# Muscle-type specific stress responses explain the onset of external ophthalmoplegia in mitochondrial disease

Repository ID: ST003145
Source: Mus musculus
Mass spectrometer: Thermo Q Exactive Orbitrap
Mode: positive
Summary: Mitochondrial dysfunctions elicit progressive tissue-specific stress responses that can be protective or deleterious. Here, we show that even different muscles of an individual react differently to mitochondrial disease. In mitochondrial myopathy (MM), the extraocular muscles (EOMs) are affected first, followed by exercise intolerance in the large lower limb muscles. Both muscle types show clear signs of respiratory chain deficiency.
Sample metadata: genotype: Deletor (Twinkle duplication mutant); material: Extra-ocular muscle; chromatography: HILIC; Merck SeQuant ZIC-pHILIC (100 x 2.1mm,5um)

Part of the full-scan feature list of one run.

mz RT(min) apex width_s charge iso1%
220.109 4.71 5.2e5 25 - -
113.071 4.71 1.4e5 15 - -
214.180 4.71 1.3e5 62 - -
220.207 4.71 1.0e5 14 - -
416.212 4.71 1.0e5 21 - -
220.139 4.71 9.9e4 20 - -
88.022 4.71 9.8e4 16 - -
186.076 4.71 9.6e4 25 - -
55.029 4.71 9.4e4 22 - -
244.227 4.71 9.4e4 35 - -
145.097 4.71 9.2e4 8 - -
333.109 4.71 7.9e4 20 - -
311.127 4.73 3.6e5 21 - -
182.081 4.73 1.4e5 42 - -
286.103 4.73 1.4e5 7 - -
195.077 4.73 1.3e5 15 - -
232.191 4.73 8.1e4 23 - -
191.048 4.73 8.0e4 15 - -
154.061 4.73 7.8e4 7 - -
220.100 4.75 1.3e5 13 - -
137.081 4.75 1.2e5 18 - -
159.076 4.75 9.5e4 19 - -
167.107 4.77 2.0e5 72 - -
258.279 4.77 1.7e5 37 - -
391.284 4.77 1.5e5 152 1 30
195.088 4.77 1.2e5 56 - -
199.097 4.77 1.0e5 33 - -
123.079 4.77 8.4e4 29 - -
324.185 4.77 8.3e4 13 - -
284.331 4.79 2.3e5 29 - -
236.113 4.79 2.1e5 11 - -
419.315 4.79 1.9e5 160 - -
246.114 4.79 1.5e5 15 - -
332.185 4.79 1.3e5 29 - -
169.086 4.79 1.2e5 81 - -
135.030 4.79 1.1e5 12 - -
300.181 4.79 7.7e4 32 - -
91.054 4.79 7.6e4 8 - -
221.116 4.81 3.2e5 19 - -
98.024 4.81 1.8e5 21 - -
